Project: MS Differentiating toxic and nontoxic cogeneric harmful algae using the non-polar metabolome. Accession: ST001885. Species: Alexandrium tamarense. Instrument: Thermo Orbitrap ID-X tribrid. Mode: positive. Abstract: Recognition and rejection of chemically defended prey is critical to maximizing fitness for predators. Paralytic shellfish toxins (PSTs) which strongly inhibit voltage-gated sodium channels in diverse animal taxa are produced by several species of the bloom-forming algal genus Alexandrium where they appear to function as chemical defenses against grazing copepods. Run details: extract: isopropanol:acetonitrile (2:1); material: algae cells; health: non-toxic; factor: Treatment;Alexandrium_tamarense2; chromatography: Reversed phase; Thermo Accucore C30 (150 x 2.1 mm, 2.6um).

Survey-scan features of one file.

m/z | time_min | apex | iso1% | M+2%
701.619 | 6.46 | 4.0e6 | 48 | 12
1155.047 | 6.46 | 1.9e6 | 85 | 35
960.786 | 6.46 | 1.1e6 | 74 | 19
974.802 | 6.46 | 7.2e5 | 68 | -
1181.063 | 6.47 | 3.5e6 | 80 | 36
890.708 | 6.47 | 3.5e6 | 53 | 15
551.503 | 6.47 | 2.3e6 | 27 | -
392.288 | 6.47 | 1.8e6 | 11 | -
904.702 | 6.47 | 1.4e6 | - | -
920.698 | 6.47 | 9.8e5 | 63 | -
1006.749 | 6.47 | 6.7e5 | 98 | 24
577.519 | 6.48 | 5.0e6 | 37 | 6
1207.078 | 6.48 | 3.9e6 | 74 | 39
922.713 | 6.48 | 2.8e6 | 62 | 21
313.274 | 6.48 | 1.7e6 | 25 | -
878.687 | 6.48 | 1.6e6 | - | -
946.713 | 6.48 | 1.4e6 | 56 | -
896.698 | 6.48 | 1.1e6 | 74 | -
1104.063 | 6.48 | 1.1e6 | 83 | -
1474.953 | 6.48 | 9.9e5 | 74 | 39
1030.749 | 6.48 | 7.6e5 | - | -
640.588 | 6.48 | 7.3e5 | 57 | -
766.634 | 6.48 | 7.2e5 | 68 | -
710.593 | 6.48 | 6.7e5 | 50 | -
633.486 | 6.48 | 6.2e5 | - | -
940.723 | 6.49 | 4.3e6 | 57 | 22
743.559 | 6.49 | 2.6e6 | 49 | 14
542.514 | 6.49 | 1.2e6 | - | -
595.530 | 6.49 | 6.6e5 | 55 | -
1338.080 | 6.49 | 6.2e5 | 97 | -
610.661 | 6.50 | 2.4e6 | 39 | 7
736.609 | 6.50 | 9.7e5 | 60 | -
339.289 | 6.50 | 9.4e5 | 24 | -
974.744 | 6.50 | 7.0e5 | - | -
543.518 | 6.50 | 7.0e5 | - | -
596.645 | 6.51 | 3.8e6 | 39 | 10
638.572 | 6.51 | 3.2e6 | 37 | 8
903.563 | 6.51 | 2.0e6 | 64 | 20
648.593 | 6.51 | 1.9e6 | 55 | -
1010.802 | 6.51 | 1.8e6 | 56 | 30
525.488 | 6.51 | 1.4e6 | 37 | -
902.687 | 6.51 | 1.2e6 | - | -
838.677 | 6.51 | 1.0e6 | 50 | -
1024.817 | 6.51 | 9.8e5 | 73 | -
766.635 | 6.51 | 9.0e5 | 55 | -
968.755 | 6.51 | 7.9e5 | - | -
643.527 | 6.51 | 7.5e5 | 48 | -
612.592 | 6.51 | 6.5e5 | - | -
535.556 | 6.52 | 1.2e6 | 49 | -
1238.049 | 6.52 | 1.0e6 | 60 | 28
790.656 | 6.52 | 8.2e5 | 77 | 71
570.546 | 6.52 | 6.6e5 | - | -
636.677 | 6.52 | 6.3e5 | - | -
622.661 | 6.52 | 6.1e5 | 43 | -
748.567 | 6.53 | 8.9e5 | - | -
769.574 | 6.53 | 7.4e5 | 46 | -
895.621 | 6.54 | 2.7e6 | 79 | 19
856.703 | 6.54 | 1.1e6 | 72 | -
903.690 | 6.54 | 8.2e5 | - | -
904.724 | 6.54 | 7.9e5 | 60 | -
792.614 | 6.54 | 7.9e5 | 50 | -
688.588 | 6.54 | 6.2e5 | 46 | -
1254.866 | 6.55 | 4.2e6 | 63 | 29
918.698 | 6.55 | 2.0e6 | 71 | -
878.687 | 6.55 | 1.3e6 | - | -
934.770 | 6.55 | 1.1e6 | 40 | -
864.692 | 6.55 | 9.8e5 | 70 | 18
1259.822 | 6.55 | 6.4e5 | 81 | -
667.527 | 6.55 | 6.1e5 | 49 | -
876.672 | 6.56 | 1.4e6 | 64 | -
1355.805 | 6.56 | 1.4e6 | 77 | 36
879.600 | 6.56 | 7.4e5 | - | -
742.656 | 6.56 | 6.0e5 | 44 | -
1116.771 | 6.56 | 1.8e6 | 70 | 35
840.671 | 6.56 | 1.5e6 | 55 | -
1390.861 | 6.56 | 6.6e5 | - | -
950.723 | 6.57 | 3.0e6 | 65 | 19
826.713 | 6.57 | 1.8e6 | 52 | -
964.739 | 6.57 | 1.7e6 | 83 | -
1372.832 | 6.57 | 9.9e5 | 92 | 34
885.601 | 6.58 | 2.9e6 | 63 | 20
726.640 | 6.58 | 2.1e6 | 49 | 14
868.645 | 6.58 | 1.8e6 | 64 | 24
675.604 | 6.58 | 1.3e6 | 54 | -
892.645 | 6.58 | 1.1e6 | 63 | -
852.671 | 6.58 | 7.8e5 | 75 | -
703.564 | 6.59 | 1.5e6 | 51 | 17
972.729 | 6.59 | 1.4e6 | - | -
1194.785 | 6.59 | 1.1e6 | 92 | 29
856.645 | 6.59 | 1.0e6 | 65 | 26
944.755 | 6.60 | 4.1e6 | 66 | 21
804.614 | 6.60 | 2.4e6 | 53 | 14
942.739 | 6.60 | 1.2e6 | 42 | 24
1012.818 | 6.60 | 8.2e5 | 63 | 29
762.625 | 6.60 | 6.7e5 | 59 | -
972.786 | 6.60 | 6.7e5 | 73 | -
921.679 | 6.61 | 2.2e6 | 60 | 15
1026.833 | 6.61 | 5.9e5 | 54 | -
652.624 | 6.62 | 1.1e6 | 48 | 11
551.504 | 6.63 | 4.2e6 | 33 | 8
886.713 | 6.63 | 3.8e6 | 68 | 17
568.530 | 6.63 | 3.3e6 | 46 | -
638.608 | 6.63 | 2.5e6 | 37 | -
596.561 | 6.63 | 1.8e6 | 44 | -
928.760 | 6.63 | 1.1e6 | - | -
573.486 | 6.63 | 9.5e5 | 36 | -
1022.801 | 6.63 | 6.3e5 | 85 | -
971.695 | 6.64 | 3.2e6 | 62 | 19
492.405 | 6.64 | 1.2e6 | - | -
854.687 | 6.64 | 8.8e5 | - | -
883.643 | 6.64 | 8.4e5 | 58 | -
997.711 | 6.64 | 6.8e5 | 58 | -
798.640 | 6.65 | 2.8e6 | 59 | 22
1369.822 | 6.65 | 1.5e6 | 60 | 25
822.682 | 6.65 | 1.5e6 | 53 | 15
1020.786 | 6.65 | 1.5e6 | 61 | -
1386.848 | 6.65 | 9.3e5 | 98 | 44
1062.833 | 6.66 | 4.4e6 | 79 | 30
1076.849 | 6.66 | 3.1e6 | 77 | 29
906.718 | 6.66 | 2.4e6 | - | -
903.563 | 6.66 | 7.3e5 | 86 | 28
1142.954 | 6.66 | 6.3e5 | 88 | -
814.619 | 6.67 | 2.5e6 | 58 | -
618.525 | 6.67 | 1.4e6 | 45 | -
1582.138 | 6.67 | 1.3e6 | 86 | 44
772.573 | 6.67 | 1.3e6 | - | -
908.698 | 6.67 | 1.1e6 | 59 | -
658.541 | 6.67 | 9.9e5 | - | -
1250.917 | 6.67 | 9.5e5 | 88 | 37
906.776 | 6.67 | 9.0e5 | 60 | 30
730.598 | 6.67 | 8.4e5 | 43 | -
1200.901 | 6.67 | 6.5e5 | 77 | 38
898.714 | 6.67 | 1.7e6 | 61 | 22
1099.709 | 6.67 | 1.4e6 | 72 | 26
973.732 | 6.67 | 9.2e5 | - | -
928.703 | 6.67 | 9.0e5 | 74 | -
862.714 | 6.67 | 8.3e5 | 62 | -
943.743 | 6.67 | 7.4e5 | - | -
818.630 | 6.67 | 6.8e5 | 55 | -
878.687 | 6.68 | 4.9e6 | 62 | 17
598.577 | 6.68 | 2.6e6 | 37 | -
1120.769 | 6.68 | 2.5e6 | 75 | 23
934.692 | 6.68 | 2.3e6 | 62 | 27
688.588 | 6.68 | 1.2e6 | 56 | -
932.734 | 6.68 | 1.0e6 | - | -
740.640 | 6.68 | 8.7e5 | 58 | -
692.583 | 6.68 | 6.7e5 | 46 | -
974.781 | 6.68 | 6.5e5 | 73 | -
910.693 | 6.69 | 2.9e6 | 73 | -
952.739 | 6.69 | 2.9e6 | 75 | -
976.739 | 6.69 | 2.3e6 | 67 | -
906.260 | 6.69 | 2.1e6 | 85 | 47
887.616 | 6.69 | 1.5e6 | - | -
882.718 | 6.69 | 1.4e6 | - | -
806.687 | 6.69 | 1.3e6 | 74 | -
990.755 | 6.69 | 1.3e6 | 55 | -
911.617 | 6.69 | 1.2e6 | 67 | -
948.729 | 6.70 | 3.5e6 | 66 | -
894.661 | 6.70 | 2.7e6 | 72 | -
966.755 | 6.70 | 1.7e6 | - | -
994.723 | 6.70 | 1.2e6 | 64 | 34
954.718 | 6.70 | 7.2e5 | 67 | -
698.572 | 6.70 | 6.0e5 | 56 | -
1332.913 | 6.71 | 1.5e6 | 107 | 41
1502.984 | 6.71 | 1.3e6 | 124 | 52
872.698 | 6.71 | 1.2e6 | 66 | -
742.599 | 6.71 | 9.1e5 | 50 | -
974.673 | 6.71 | 8.7e5 | 55 | -
806.630 | 6.72 | 3.2e6 | 50 | 15
782.645 | 6.72 | 1.7e6 | 48 | -
694.719 | 6.73 | 3.9e6 | 63 | 14
1800.293 | 6.73 | 6.0e5 | 70 | -
934.711 | 6.74 | 4.9e6 | 64 | -
680.703 | 6.74 | 4.7e6 | 51 | 10
1118.787 | 6.74 | 4.6e6 | 62 | 27
950.802 | 6.74 | 4.6e6 | 54 | 25
1761.403 | 6.74 | 1.4e6 | 156 | 89
664.588 | 6.74 | 1.0e6 | 47 | -
1787.419 | 6.74 | 9.6e5 | 125 | 65
1825.454 | 6.74 | 7.9e5 | - | -
884.698 | 6.74 | 7.8e5 | 63 | -
1289.865 | 6.74 | 7.4e5 | 53 | -
877.675 | 6.74 | 6.6e5 | - | -
812.698 | 6.75 | 5.1e6 | 50 | 11
820.703 | 6.75 | 7.9e5 | - | -
1777.356 | 6.75 | 6.7e5 | 121 | 78
1098.854 | 6.75 | 6.2e5 | - | -
962.802 | 6.76 | 4.2e6 | 61 | 18
1150.886 | 6.76 | 1.4e6 | 79 | 28
1004.792 | 6.76 | 9.4e5 | 71 | -
1094.787 | 6.77 | 4.8e6 | 69 | 24
904.703 | 6.77 | 4.1e6 | 69 | -
1382.929 | 6.77 | 3.2e6 | 82 | 37
887.616 | 6.77 | 3.1e6 | 53 | -
911.693 | 6.77 | 3.1e6 | - | -
910.693 | 6.77 | 3.0e6 | - | -
976.818 | 6.77 | 2.9e6 | 79 | 23
938.722 | 6.77 | 9.3e5 | - | -
1018.807 | 6.77 | 8.1e5 | 64 | -
778.656 | 6.77 | 6.0e5 | - | -
